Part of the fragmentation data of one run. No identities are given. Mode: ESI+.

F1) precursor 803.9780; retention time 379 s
S (>50%): 782.567	783.570	184.074 | M (15-50%): 784.572 | W (<15%): 621.485	745.476	185.078	758.570

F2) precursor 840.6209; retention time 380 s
S (>50%): 782.567 | W (<15%): 840.620	184.075

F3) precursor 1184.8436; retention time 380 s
S (>50%): 782.568	804.549	805.552 | M (15-50%): 1184.841	783.569	806.565	828.551 | W (<15%): 184.074	758.568	780.547	745.479	781.550	621.490	770.558

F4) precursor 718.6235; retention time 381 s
S (>50%): 184.073 | M (15-50%): 185.076 | W (<15%): 700.578	125.000

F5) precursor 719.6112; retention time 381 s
S (>50%): 184.073 | M (15-50%): 185.076 | W (<15%): 186.077	701.585	125.000

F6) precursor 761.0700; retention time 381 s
S (>50%): 184.074 | M (15-50%): 185.077	186.078 | W (<15%): 125.000	758.136	86.098	758.564

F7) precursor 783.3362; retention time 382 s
S (>50%): 184.073 | M (15-50%): 185.076 | W (<15%): 781.056	125.000	86.098	497.341	496.339

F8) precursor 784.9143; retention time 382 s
S (>50%): 184.073 | M (15-50%): 185.077	186.078 | W (<15%): 782.050	125.000

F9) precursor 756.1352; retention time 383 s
S (>50%): 184.073 | W (<15%): 185.077	125.000

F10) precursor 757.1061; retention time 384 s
S (>50%): 184.073 | W (<15%): 185.078	755.530	125.001	754.523	86.097

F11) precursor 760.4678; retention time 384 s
S (>50%): 184.074	185.077 | M (15-50%): 186.078 | W (<15%): 758.136	125.001	86.098	497.340

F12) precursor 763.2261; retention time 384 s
S (>50%): 184.073	186.078 | M (15-50%): 185.077	760.565 | W (<15%): 187.081	759.572	125.000	188.085	761.675

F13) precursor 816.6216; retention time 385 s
S (>50%): 758.568 | W (<15%): 816.621	184.074

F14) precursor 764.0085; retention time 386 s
S (>50%): 579.532 | M (15-50%): 623.501 | W (<15%): 184.073	185.078	186.079

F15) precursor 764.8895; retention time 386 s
S (>50%): 579.533 | M (15-50%): 623.499 | W (<15%): 184.073	580.536

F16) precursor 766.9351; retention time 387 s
S (>50%): 758.565 | M (15-50%): 184.073 | W (<15%): 759.566

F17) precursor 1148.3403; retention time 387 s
S (>50%): 780.547	758.564 | M (15-50%): 1148.335 | W (<15%): 721.475	759.569	781.552	184.073

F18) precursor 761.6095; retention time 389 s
S (>50%): 184.074 | M (15-50%): 185.077	186.078 | W (<15%): 759.131	187.081	125.000

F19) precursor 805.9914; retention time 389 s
S (>50%): 184.074	785.585	784.582 | M (15-50%): 786.592 | W (<15%): 747.493	623.500	622.490	746.478	759.573	185.077	782.570	758.562	760.581	783.568

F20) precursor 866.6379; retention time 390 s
S (>50%): 808.584 | M (15-50%): 866.635 | W (<15%): 184.074

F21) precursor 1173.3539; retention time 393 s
S (>50%): 780.549	758.568	1173.341 | M (15-50%): 806.567	784.580	782.571	804.549	808.578	830.562	781.554	746.572	759.570	184.073	785.584

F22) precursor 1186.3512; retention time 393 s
S (>50%): 806.566	1186.349	784.584	758.568	808.584	780.546	830.566 | M (15-50%): 782.569	807.569	759.571	796.589	804.552	184.074	746.568

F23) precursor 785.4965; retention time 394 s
S (>50%): 184.074 | M (15-50%): 185.077	783.070 | W (<15%): 125.001	86.099	523.358	184.963	602.520

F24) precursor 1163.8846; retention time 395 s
S (>50%): 784.582	785.586	758.567 | M (15-50%): 759.572 | W (<15%): 184.073	760.574	786.590

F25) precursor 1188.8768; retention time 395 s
S (>50%): 784.583	785.586 | M (15-50%): 808.582	809.580 | W (<15%): 184.074	786.590	807.569	806.568	758.566	759.567	834.600	810.584	782.563	783.567

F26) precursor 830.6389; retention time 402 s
S (>50%): 772.583 | W (<15%): 184.073	771.489	647.497

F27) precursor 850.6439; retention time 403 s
S (>50%): 792.585 | M (15-50%): 850.637 | W (<15%): 184.073

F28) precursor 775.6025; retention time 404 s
S (>50%): 386.277	385.273	634.525 | M (15-50%): 390.277	391.280	184.073 | W (<15%): 185.077	186.078	509.283	757.536	508.280	766.570	773.074	633.521

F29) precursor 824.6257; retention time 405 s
S (>50%): 766.572 | M (15-50%): 824.614	184.073

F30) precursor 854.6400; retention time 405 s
S (>50%): 796.581 | M (15-50%): 854.632 | W (<15%): 184.073

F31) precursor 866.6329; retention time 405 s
S (>50%): 808.582 | M (15-50%): 866.634 | W (<15%): 184.073

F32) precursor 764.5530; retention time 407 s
S (>50%): 764.553 | M (15-50%): 579.533	705.481 | W (<15%): 184.074	581.488	559.505	146.982

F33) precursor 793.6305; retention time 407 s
S (>50%): 184.074	735.571 | M (15-50%): 185.077 | W (<15%): 791.050	784.583	785.588	734.565	527.333	125.000	652.535

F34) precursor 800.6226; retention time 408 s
S (>50%): 742.573 | M (15-50%): 800.614	184.074

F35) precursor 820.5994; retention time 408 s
S (>50%): 820.608	762.589 | M (15-50%): 184.074 | W (<15%): 761.583	185.076	186.078

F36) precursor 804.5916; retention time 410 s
S (>50%): 804.583 | M (15-50%): 184.074	746.586 | W (<15%): 745.474	621.481	745.586	760.579	504.344	185.076	478.325	795.618

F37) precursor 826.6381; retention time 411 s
S (>50%): 768.588 | M (15-50%): 826.638 | W (<15%): 184.074

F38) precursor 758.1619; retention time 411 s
S (>50%): 184.074 | W (<15%): 185.077	125.000

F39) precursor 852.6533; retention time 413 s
S (>50%): 794.605 | W (<15%): 852.659	184.074

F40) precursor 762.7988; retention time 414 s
S (>50%): 184.074	185.077 | M (15-50%): 186.079 | W (<15%): 760.140	125.000	86.098

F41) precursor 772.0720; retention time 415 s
S (>50%): 184.074 | M (15-50%): 760.585	761.584 | W (<15%): 185.077	772.074	723.490	724.494	599.505	766.570	600.498	762.587	125.000

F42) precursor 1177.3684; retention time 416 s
S (>50%): 760.585 | M (15-50%): 1177.369	834.600	761.588	782.569	810.597	783.567 | W (<15%): 184.073	784.576	811.601	832.581	833.589	762.578	786.590

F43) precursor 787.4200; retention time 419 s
S (>50%): 184.073 | M (15-50%): 185.076	785.075 | W (<15%): 125.000	525.374	86.098	184.963	524.370	604.536

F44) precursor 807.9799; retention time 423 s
S (>50%): 787.601	786.597 | M (15-50%): 184.073	788.603 | W (<15%): 749.506	185.076	625.515

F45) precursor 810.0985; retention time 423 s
S (>50%): 184.073 | W (<15%): 807.995	125.000	808.579	786.597	787.601	524.370	750.512

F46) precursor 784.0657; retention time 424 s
S (>50%): 184.073 | W (<15%): 185.076	760.583	762.588	761.590	125.000	782.565

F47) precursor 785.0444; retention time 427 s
S (>50%): 184.073 | W (<15%): 185.076	782.564	760.584	761.584	124.999

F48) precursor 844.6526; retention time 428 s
S (>50%): 786.597 | W (<15%): 844.650	184.074

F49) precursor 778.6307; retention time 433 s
S (>50%): 720.588 | M (15-50%): 637.549	386.278	184.074 | W (<15%): 387.281	385.275	393.296	392.291	389.304	394.300

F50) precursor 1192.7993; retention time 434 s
S (>50%): 1192.798 | M (15-50%): 259.170 | W (<15%): 1063.639	1119.709	786.600	1007.580	812.614	1175.765	787.598	534.521	897.582	813.613	552.532	841.515

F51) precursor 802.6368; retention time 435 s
S (>50%): 744.589	802.632 | M (15-50%): 184.073 | W (<15%): 385.275

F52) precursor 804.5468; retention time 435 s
S (>50%): 746.604 | W (<15%): 184.073	253.089

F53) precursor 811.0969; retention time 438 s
S (>50%): 184.073 | W (<15%): 808.579	809.578	185.076	786.595	811.094	787.603	124.999

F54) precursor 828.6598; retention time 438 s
S (>50%): 770.603	828.655 | M (15-50%): 184.073 | W (<15%): 812.613	768.585

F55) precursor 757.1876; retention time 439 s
S (>50%): 184.074 | W (<15%): 616.539	746.608	185.078	747.590	746.649	615.550	124.999	166.060	392.287

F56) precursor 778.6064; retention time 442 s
S (>50%): 637.553 | M (15-50%): 387.288	392.291	361.273	389.305 | W (<15%): 720.580	418.307	390.276	579.533	760.562	510.296	184.073	386.276

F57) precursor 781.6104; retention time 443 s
S (>50%): 781.612 | M (15-50%): 722.543 | W (<15%): 598.551	640.569	184.072	389.300	388.292	639.566	612.538

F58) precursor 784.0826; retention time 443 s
S (>50%): 184.073 | M (15-50%): 725.508 | W (<15%): 601.514	781.612	579.535	185.077	782.083	759.642	762.591	146.981	763.603	125.001

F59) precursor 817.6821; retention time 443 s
S (>50%): 759.634	817.678 | M (15-50%): 184.073 | W (<15%): 759.562	758.518

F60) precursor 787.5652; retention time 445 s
S (>50%): 184.073 | M (15-50%): 185.077 | W (<15%): 186.078	769.645	785.117	125.000

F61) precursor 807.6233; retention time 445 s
S (>50%): 807.630 | M (15-50%): 748.558 | W (<15%): 624.566	184.073	749.614

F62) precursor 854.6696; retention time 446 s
S (>50%): 796.618 | W (<15%): 854.670	184.073

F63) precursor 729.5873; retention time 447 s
S (>50%): 338.279	337.275	588.542	392.294 | M (15-50%): 393.297 | W (<15%): 461.286	711.552	307.301	340.293	339.292	460.286	587.535	308.303	391.279

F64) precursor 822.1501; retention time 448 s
S (>50%): 184.075	763.601 | M (15-50%): 764.605 | W (<15%): 788.613	810.591	762.601	185.078	811.664	125.002

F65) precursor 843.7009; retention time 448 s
S (>50%): 785.651 | M (15-50%): 184.075	843.701

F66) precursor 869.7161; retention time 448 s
S (>50%): 811.664 | M (15-50%): 184.075 | W (<15%): 869.716	811.575

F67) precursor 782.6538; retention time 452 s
S (>50%): 184.073	764.636 | M (15-50%): 602.585	641.573	723.544	262.254 | W (<15%): 584.574	599.556	723.492	599.501	620.593	264.269

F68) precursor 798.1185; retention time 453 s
S (>50%): 184.073 | M (15-50%): 788.616	789.618	785.651 | W (<15%): 798.113	185.076	790.619	784.584	762.599	748.558	624.565	785.586	786.653	125.000

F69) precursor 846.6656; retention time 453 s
S (>50%): 788.613 | M (15-50%): 846.660 | W (<15%): 184.074

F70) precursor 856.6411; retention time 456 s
S (>50%): 856.641	798.629 | W (<15%): 184.074	797.625	796.635

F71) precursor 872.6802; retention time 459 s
S (>50%): 814.629 | M (15-50%): 872.669 | W (<15%): 184.074

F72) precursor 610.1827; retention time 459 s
S (>50%): 610.185 | M (15-50%): 355.070	575.505 | W (<15%): 313.275	221.085	337.275	281.051	267.000	400.985	415.036	577.130	371.102	285.009	326.965

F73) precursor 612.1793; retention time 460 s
S (>50%): 612.181 | M (15-50%): 357.068 | W (<15%): 355.069	356.072	577.513	283.051	221.085	281.048	402.982	267.000	268.997	314.275	579.132	223.081

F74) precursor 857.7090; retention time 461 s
S (>50%): 799.656 | M (15-50%): 195.036	184.073 | W (<15%): 798.632

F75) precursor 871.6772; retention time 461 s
S (>50%): 813.615 | W (<15%): 812.573	184.074	688.571

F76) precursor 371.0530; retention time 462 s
S (>50%): 371.051	195.036 | M (15-50%): 116.970	329.009 | W (<15%): 268.955	59.063	310.995	353.043	134.979	293.000	192.895	252.961	152.992	159.016

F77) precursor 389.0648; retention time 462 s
S (>50%): 195.036 | M (15-50%): 116.969	371.054 | W (<15%): 389.065	134.980

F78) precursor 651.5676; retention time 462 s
S (>50%): 651.564 | M (15-50%): 59.063 | W (<15%): 593.579	58.891

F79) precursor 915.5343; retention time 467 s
S (>50%): 721.502 | M (15-50%): 253.089 | W (<15%): 195.036	857.644	59.063	857.485	833.638

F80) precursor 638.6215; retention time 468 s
S (>50%): 603.523 | M (15-50%): 340.291	339.281	621.537	338.277 | W (<15%): 341.296	337.270	620.600	59.063	311.297	283.263	621.309	601.563	265.244

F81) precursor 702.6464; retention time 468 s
S (>50%): 702.646 | M (15-50%): 59.063 | W (<15%): 184.076	561.525	185.084	503.295	684.524	155.011	503.314	339.277	626.589	371.116

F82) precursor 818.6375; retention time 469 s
S (>50%): 818.628	760.583 | W (<15%): 184.074	759.531	814.681	800.673

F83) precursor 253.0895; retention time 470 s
S (>50%): 195.036	116.968 | M (15-50%): 59.063 | W (<15%): 253.089	134.979	152.990	114.953	88.938

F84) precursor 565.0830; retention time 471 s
S (>50%): 371.054 | M (15-50%): 195.035	329.006 | W (<15%): 565.084	353.039	310.991	268.945

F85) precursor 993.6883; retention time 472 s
S (>50%): 799.663 | M (15-50%): 993.677 | W (<15%): 184.073	933.627

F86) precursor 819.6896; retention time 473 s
S (>50%): 761.583	184.073 | W (<15%): 790.116	612.606	604.601	760.582	760.614	636.618	586.582	760.549	761.664	630.626	766.531	364.355

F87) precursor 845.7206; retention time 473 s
S (>50%): 787.664 | M (15-50%): 184.074 | W (<15%): 845.716

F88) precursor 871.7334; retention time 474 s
S (>50%): 813.681 | M (15-50%): 184.074 | W (<15%): 871.734

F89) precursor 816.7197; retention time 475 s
S (>50%): 758.567	184.074 | M (15-50%): 185.077	186.078 | W (<15%): 654.638	798.680	636.626	809.643	814.074	187.081	750.575

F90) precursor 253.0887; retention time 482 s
S (>50%): 195.036	116.968 | M (15-50%): 59.063 | W (<15%): 253.092	134.979	152.989	114.955	88.937

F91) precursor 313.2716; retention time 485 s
S (>50%): 313.275 | M (15-50%): 149.024	91.056 | W (<15%): 257.252	57.073	205.093	149.045	81.073	57.040	71.088	85.104	239.252	95.088	55.061

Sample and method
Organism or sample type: Homo sapiens
Run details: clinical group: healthy control; material: fasted plasma; method: positive mode QTOF
Data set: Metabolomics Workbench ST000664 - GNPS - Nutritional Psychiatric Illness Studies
